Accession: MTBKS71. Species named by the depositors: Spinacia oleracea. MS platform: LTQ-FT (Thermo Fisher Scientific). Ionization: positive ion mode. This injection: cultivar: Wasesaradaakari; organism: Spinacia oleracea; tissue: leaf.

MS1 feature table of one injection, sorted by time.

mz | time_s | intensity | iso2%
614.278 | 2967 | 1.3e4 | -
691.099 | 2969 | 1.8e4 | -
552.882 | 2969 | 1.2e4 | -
236.184 | 2973 | 2.1e4 | -
1066.237 | 2973 | 1.4e4 | -
309.998 | 2974 | 2.8e4 | -
921.437 | 2974 | 8.9e3 | -
789.772 | 2978 | 9.3e3 | -
617.421 | 2980 | 1.0e4 | -
614.301 | 2982 | 1.8e4 | -
691.083 | 2982 | 1.7e4 | -
552.870 | 2982 | 1.4e4 | -
460.726 | 2982 | 1.2e4 | -
394.909 | 2982 | 1.2e4 | -
425.286 | 2982 | 1.1e4 | -
921.425 | 2982 | 1.0e4 | -
308.001 | 2984 | 2.8e4 | -
502.610 | 2984 | 1.1e4 | -
1105.705 | 2984 | 1.1e4 | -
463.131 | 2986 | 1.2e4 | -
425.276 | 2988 | 1.0e4 | -
308.001 | 2991 | 3.0e4 | -
309.998 | 2991 | 2.6e4 | -
614.261 | 2991 | 1.1e4 | -
552.837 | 2991 | 8.9e3 | -
350.117 | 2993 | 1.9e4 | -
599.411 | 2993 | 1.6e4 | -
615.406 | 2993 | 1.3e4 | -
614.307 | 2995 | 1.4e4 | -
540.948 | 2997 | 2.8e4 | -
1105.686 | 2997 | 1.1e4 | -
614.283 | 2999 | 1.6e4 | -
921.411 | 2999 | 9.8e3 | -
502.596 | 3003 | 9.2e3 | -
236.184 | 3004 | 2.0e4 | -
691.055 | 3006 | 1.7e4 | -
552.845 | 3006 | 1.4e4 | -
789.768 | 3006 | 1.3e4 | -
502.589 | 3006 | 1.0e4 | -
460.705 | 3006 | 1.0e4 | -
921.388 | 3006 | 9.3e3 | -
691.076 | 3008 | 1.9e4 | -
614.292 | 3008 | 1.9e4 | -
789.800 | 3008 | 1.5e4 | -
552.865 | 3008 | 1.5e4 | -
1105.702 | 3008 | 1.1e4 | -
236.184 | 3010 | 2.3e4 | -
921.425 | 3010 | 1.1e4 | -
649.560 | 3012 | 8.5e3 | -
583.416 | 3014 | 1.4e4 | -
541.282 | 3023 | 1.1e4 | -
691.054 | 3025 | 2.0e4 | -
552.847 | 3025 | 1.8e4 | -
789.773 | 3025 | 1.7e4 | -
502.592 | 3025 | 8.9e3 | -
614.274 | 3027 | 1.9e4 | -
1065.639 | 3027 | 1.1e4 | -
1253.535 | 3027 | 9.1e3 | -
350.117 | 3029 | 1.7e4 | -
920.773 | 3029 | 1.4e4 | -
469.355 | 3029 | 1.3e4 | -
502.586 | 3029 | 1.2e4 | -
394.894 | 3029 | 1.2e4 | -
460.705 | 3029 | 1.0e4 | -
425.268 | 3029 | 9.6e3 | -
378.030 | 3029 | 8.9e3 | -
917.702 | 3031 | 2.8e4 | -
1094.859 | 3031 | 1.2e4 | 32
1104.707 | 3031 | 9.3e3 | -
691.083 | 3032 | 1.8e4 | -
607.267 | 3032 | 1.2e4 | -
394.909 | 3032 | 1.1e4 | -
1043.658 | 3032 | 8.9e3 | -
691.076 | 3034 | 1.9e4 | -
614.293 | 3034 | 1.7e4 | -
618.430 | 3034 | 1.6e4 | -
552.865 | 3034 | 1.5e4 | -
601.427 | 3034 | 1.4e4 | -
1142.659 | 3034 | 1.2e4 | -
425.283 | 3034 | 1.1e4 | -
1068.842 | 3034 | 9.3e3 | -
921.776 | 3034 | 8.5e3 | -
716.231 | 3036 | 1.3e4 | -
460.721 | 3036 | 1.0e4 | -
704.212 | 3038 | 9.2e3 | -
691.066 | 3039 | 1.8e4 | -
552.853 | 3039 | 1.5e4 | -
667.178 | 3039 | 1.3e4 | 27
394.899 | 3039 | 1.2e4 | -
425.273 | 3041 | 1.1e4 | -
702.215 | 3043 | 2.7e4 | -
460.711 | 3043 | 1.0e4 | -
425.263 | 3045 | 1.0e4 | -
236.184 | 3048 | 2.3e4 | -
425.269 | 3048 | 8.9e3 | -
540.613 | 3050 | 3.0e4 | -
350.117 | 3050 | 1.7e4 | -
1382.058 | 3054 | 1.0e4 | -
614.262 | 3056 | 1.5e4 | -
502.581 | 3056 | 9.5e3 | -
691.043 | 3057 | 1.5e4 | -
552.837 | 3057 | 1.2e4 | -
789.759 | 3057 | 1.2e4 | -
552.857 | 3063 | 1.6e4 | -
789.788 | 3063 | 1.5e4 | -
502.598 | 3063 | 1.2e4 | -
425.274 | 3063 | 1.2e4 | -
460.715 | 3063 | 1.1e4 | -
601.427 | 3065 | 2.4e4 | -
394.900 | 3065 | 1.3e4 | -
1382.086 | 3065 | 1.0e4 | -
618.430 | 3067 | 1.9e4 | -
617.421 | 3067 | 1.7e4 | 23
691.040 | 3067 | 1.5e4 | -
552.835 | 3067 | 1.2e4 | -
691.069 | 3069 | 1.7e4 | -
1105.675 | 3069 | 1.5e4 | -
520.510 | 3069 | 1.1e4 | -
655.278 | 3070 | 9.6e3 | -
614.263 | 3072 | 1.5e4 | -
614.253 | 3072 | 8.7e3 | -
350.117 | 3076 | 1.7e4 | -
789.768 | 3076 | 1.5e4 | -
921.387 | 3076 | 1.2e4 | -
425.267 | 3076 | 1.1e4 | -
502.586 | 3076 | 1.1e4 | -
1491.034 | 3076 | 8.8e3 | -
614.270 | 3078 | 1.9e4 | -
552.842 | 3078 | 1.2e4 | -
520.510 | 3078 | 8.7e3 | -
540.614 | 3079 | 2.7e4 | -
1105.663 | 3079 | 1.5e4 | -
311.995 | 3079 | 1.4e4 | -
280.264 | 3081 | 1.3e4 | -
789.816 | 3081 | 9.9e3 | -
614.298 | 3085 | 1.3e4 | -
541.282 | 3085 | 1.2e4 | -
552.869 | 3085 | 1.0e4 | -
502.611 | 3085 | 9.1e3 | -
691.075 | 3087 | 1.5e4 | -
614.289 | 3087 | 1.5e4 | -
789.799 | 3087 | 1.3e4 | -
620.441 | 3087 | 1.0e4 | -
921.424 | 3087 | 9.0e3 | -
618.429 | 3089 | 1.1e4 | -
236.184 | 3092 | 2.6e4 | -
619.438 | 3092 | 2.3e4 | -
601.427 | 3094 | 2.6e4 | -
460.710 | 3094 | 8.9e3 | -
691.053 | 3096 | 1.6e4 | -
617.421 | 3096 | 1.6e4 | -
618.430 | 3096 | 1.5e4 | -
614.271 | 3096 | 1.5e4 | -
789.772 | 3096 | 1.3e4 | -
552.841 | 3096 | 1.2e4 | -
898.556 | 3098 | 1.1e4 | -
394.889 | 3101 | 9.6e3 | -
691.076 | 3105 | 1.4e4 | -
425.284 | 3105 | 9.4e3 | -
381.036 | 3105 | 8.6e3 | -
552.852 | 3107 | 1.3e4 | -
350.117 | 3111 | 1.5e4 | -
614.281 | 3113 | 1.6e4 | -
881.753 | 3113 | 1.2e4 | -
394.900 | 3113 | 1.1e4 | -
1382.081 | 3113 | 1.0e4 | -
425.275 | 3113 | 9.9e3 | -
502.597 | 3113 | 9.1e3 | -
552.869 | 3115 | 1.1e4 | -
691.065 | 3116 | 1.6e4 | -
1251.290 | 3116 | 1.0e4 | -
1228.859 | 3118 | 1.8e4 | -
1249.787 | 3118 | 1.4e4 | -
1255.782 | 3118 | 1.2e4 | -
921.425 | 3118 | 1.1e4 | -
236.184 | 3120 | 2.6e4 | -
789.786 | 3120 | 1.3e4 | -
311.995 | 3120 | 1.3e4 | -
425.279 | 3120 | 8.7e3 | -
614.290 | 3122 | 1.7e4 | -
552.861 | 3122 | 1.5e4 | -
502.606 | 3122 | 9.9e3 | -
1105.700 | 3122 | 9.7e3 | -
1382.112 | 3122 | 8.8e3 | -
1123.622 | 3124 | 2.6e4 | -
1250.289 | 3124 | 2.3e4 | -
599.505 | 3124 | 1.4e4 | -
614.298 | 3126 | 1.4e4 | -
691.082 | 3126 | 1.4e4 | -
552.873 | 3126 | 1.0e4 | -
910.788 | 3132 | 8.6e3 | 30
691.093 | 3135 | 1.9e4 | -
614.306 | 3135 | 1.7e4 | -
789.814 | 3135 | 1.5e4 | -
552.879 | 3135 | 1.4e4 | -
350.117 | 3135 | 1.3e4 | -
502.617 | 3135 | 1.1e4 | -
394.915 | 3135 | 1.1e4 | -
1105.723 | 3135 | 1.0e4 | -
425.293 | 3135 | 1.0e4 | -
460.733 | 3135 | 9.7e3 | -
1382.138 | 3135 | 9.5e3 | -
585.453 | 3135 | 8.6e3 | -
236.184 | 3137 | 2.4e4 | -
1088.641 | 3137 | 1.4e4 | 25
614.311 | 3137 | 1.3e4 | -
541.283 | 3139 | 9.5e3 | -
964.820 | 3143 | 1.2e4 | -
691.072 | 3145 | 1.5e4 | -
614.288 | 3145 | 1.5e4 | -
552.864 | 3145 | 1.2e4 | -
789.799 | 3145 | 1.1e4 | -
502.602 | 3145 | 9.8e3 | -
460.719 | 3145 | 8.8e3 | -
236.184 | 3148 | 2.4e4 | -
614.275 | 3150 | 1.4e4 | -
789.775 | 3150 | 1.1e4 | -
309.998 | 3156 | 3.2e4 | -
614.254 | 3156 | 1.3e4 | -
552.831 | 3156 | 1.0e4 | -
1256.777 | 3158 | 1.6e4 | -
691.045 | 3159 | 1.6e4 | -
614.264 | 3159 | 1.5e4 | -
789.762 | 3159 | 1.3e4 | -
552.839 | 3159 | 1.1e4 | -
1382.038 | 3159 | 9.9e3 | -
502.578 | 3159 | 9.3e3 | -
460.702 | 3159 | 8.5e3 | -
554.177 | 3161 | 1.3e4 | -
236.184 | 3163 | 2.6e4 | -
601.428 | 3163 | 1.1e4 | -
562.339 | 3165 | 1.2e4 | -
309.998 | 3169 | 3.3e4 | -
691.061 | 3169 | 1.4e4 | -
614.284 | 3169 | 1.4e4 | -
552.853 | 3169 | 1.3e4 | -
789.780 | 3169 | 1.1e4 | -
425.275 | 3169 | 1.0e4 | -
394.900 | 3169 | 9.9e3 | -
502.596 | 3169 | 9.4e3 | -
1382.078 | 3169 | 8.7e3 | -
921.405 | 3169 | 8.6e3 | -
460.714 | 3169 | 8.5e3 | -
910.789 | 3171 | 1.2e4 | -
1142.655 | 3171 | 9.4e3 | -
614.277 | 3173 | 1.4e4 | -
1105.674 | 3173 | 1.3e4 | -
394.897 | 3175 | 9.3e3 | -
236.184 | 3177 | 2.5e4 | -
561.838 | 3177 | 2.0e4 | -
311.995 | 3177 | 1.1e4 | -
949.799 | 3177 | 1.0e4 | -
394.909 | 3184 | 1.0e4 | -
614.272 | 3186 | 1.3e4 | -
460.728 | 3188 | 8.5e3 | -
963.816 | 3190 | 1.8e4 | -
614.298 | 3190 | 1.5e4 | -
552.870 | 3190 | 1.3e4 | -
921.434 | 3190 | 8.8e3 | -
425.288 | 3190 | 8.5e3 | -
552.862 | 3192 | 1.3e4 | -
394.905 | 3192 | 1.0e4 | -
425.283 | 3192 | 9.2e3 | -
309.998 | 3194 | 2.9e4 | -
691.079 | 3194 | 1.5e4 | -
1254.779 | 3194 | 1.3e4 | -
1257.780 | 3194 | 1.1e4 | -
541.282 | 3194 | 8.5e3 | -
614.291 | 3196 | 1.5e4 | -
789.797 | 3196 | 1.2e4 | -
502.604 | 3196 | 9.4e3 | -
921.423 | 3196 | 8.9e3 | -
599.395 | 3203 | 1.4e4 | -
308.001 | 3205 | 3.2e4 | -
614.253 | 3208 | 1.1e4 | -
691.031 | 3208 | 1.1e4 | -
552.831 | 3208 | 1.0e4 | -
691.054 | 3216 | 1.4e4 | -
614.274 | 3216 | 1.4e4 | -
552.848 | 3216 | 1.2e4 | -
789.774 | 3216 | 1.1e4 | -
552.864 | 3220 | 1.1e4 | -
311.995 | 3220 | 9.4e3 | -
614.298 | 3222 | 9.0e3 | -
615.406 | 3223 | 3.0e4 | -
691.097 | 3223 | 1.0e4 | -
691.042 | 3225 | 1.3e4 | -
789.758 | 3225 | 1.1e4 | -
691.054 | 3227 | 1.6e4 | -
1105.669 | 3227 | 1.4e4 | -
552.848 | 3227 | 1.3e4 | -
350.117 | 3229 | 1.2e4 | -
394.894 | 3229 | 1.0e4 | -
502.591 | 3229 | 8.6e3 | -
924.274 | 3233 | 9.6e3 | -
938.288 | 3233 | 9.4e3 | 63
236.184 | 3236 | 2.1e4 | -
601.417 | 3240 | 1.1e4 | -
565.406 | 3242 | 1.8e4 | -
614.286 | 3246 | 1.2e4 | -
552.857 | 3250 | 1.0e4 | -
394.900 | 3250 | 9.2e3 | -
425.274 | 3250 | 8.6e3 | -
308.001 | 3251 | 3.2e4 | -
350.117 | 3251 | 1.1e4 | -
308.001 | 3257 | 2.8e4 | -
1105.701 | 3257 | 8.9e3 | -
691.072 | 3261 | 1.5e4 | -
789.793 | 3261 | 1.2e4 | -
236.184 | 3263 | 2.2e4 | -
614.293 | 3263 | 1.4e4 | -
811.921 | 3263 | 1.4e4 | -
394.908 | 3263 | 9.7e3 | -
502.607 | 3263 | 9.0e3 | -
425.283 | 3263 | 8.8e3 | -
311.995 | 3265 | 9.3e3 | -
552.873 | 3265 | 9.2e3 | -
789.810 | 3265 | 8.7e3 | -
540.948 | 3267 | 1.8e4 | -
691.085 | 3267 | 1.1e4 | -
1258.671 | 3267 | 9.2e3 | -
927.590 | 3269 | 2.8e4 | -
940.602 | 3269 | 1.2e4 | 20
614.302 | 3269 | 1.0e4 | -
1286.591 | 3269 | 9.8e3 | -
932.545 | 3269 | 9.7e3 | -
1133.747 | 3271 | 3.1e4 | -
979.614 | 3271 | 1.4e4 | 20
1264.695 | 3271 | 1.0e4 | -
1284.594 | 3271 | 8.9e3 | -
996.630 | 3273 | 1.9e4 | -
993.630 | 3273 | 1.7e4 | 22
747.507 | 3275 | 2.8e4 | -
565.405 | 3275 | 9.5e3 | -
789.776 | 3275 | 8.9e3 | -
552.848 | 3275 | 8.8e3 | -
931.542 | 3277 | 1.7e4 | -
1010.645 | 3279 | 1.1e4 | 24
997.633 | 3281 | 1.2e4 | -
691.085 | 3281 | 9.5e3 | -
1265.697 | 3281 | 8.6e3 | -
1143.734 | 3285 | 8.5e3 | -
1265.196 | 3287 | 1.4e4 | -
909.560 | 3287 | 1.1e4 | -
1273.739 | 3292 | 1.2e4 | -
614.259 | 3292 | 1.1e4 | -
748.528 | 3292 | 1.1e4 | -
928.593 | 3292 | 9.9e3 | -
552.835 | 3292 | 9.9e3 | -
236.184 | 3294 | 2.8e4 | -
947.516 | 3294 | 9.6e3 | -
1271.733 | 3298 | 3.1e4 | -
663.456 | 3298 | 2.4e4 | -
747.525 | 3298 | 2.0e4 | -
1043.485 | 3298 | 1.5e4 | -
538.521 | 3298 | 1.1e4 | -
680.482 | 3298 | 1.0e4 | -
695.501 | 3298 | 8.5e3 | -
282.279 | 3300 | 1.9e4 | -
502.587 | 3300 | 9.6e3 | -
1249.786 | 3300 | 9.5e3 | -
691.051 | 3302 | 1.5e4 | -
614.269 | 3302 | 1.5e4 | -
552.843 | 3302 | 1.2e4 | -
394.891 | 3302 | 9.9e3 | -
425.266 | 3302 | 8.9e3 | -
691.073 | 3303 | 3.1e4 | -
614.291 | 3303 | 2.8e4 | -
552.863 | 3303 | 2.5e4 | -
502.604 | 3303 | 1.9e4 | -
1382.093 | 3303 | 1.7e4 | -
460.720 | 3303 | 1.7e4 | -
425.281 | 3303 | 1.7e4 | -
539.600 | 3303 | 1.4e4 | -
368.578 | 3303 | 1.1e4 | -
215.842 | 3303 | 8.7e3 | -
215.840 | 3303 | 8.5e3 | -
691.062 | 3305 | 2.6e4 | -
614.279 | 3305 | 2.5e4 | -
789.786 | 3305 | 2.3e4 | -
552.853 | 3305 | 2.2e4 | -
551.353 | 3305 | 2.2e4 | -
304.645 | 3305 | 2.1e4 | -
615.405 | 3305 | 2.0e4 | -
1362.772 | 3305 | 1.7e4 | -
394.905 | 3305 | 1.6e4 | -
1105.685 | 3305 | 1.5e4 | -
502.594 | 3305 | 1.5e4 | -
394.896 | 3305 | 1.4e4 | -
460.712 | 3305 | 1.3e4 | -
425.273 | 3305 | 1.3e4 | -
359.733 | 3305 | 1.2e4 | -
1080.219 | 3305 | 1.1e4 | -
269.801 | 3305 | 1.1e4 | -
368.571 | 3305 | 9.3e3 | -
270.143 | 3305 | 9.2e3 | -
1362.270 | 3306 | 3.0e4 | -
1115.059 | 3306 | 2.3e4 | -
691.040 | 3306 | 1.8e4 | -
789.765 | 3306 | 1.8e4 | -
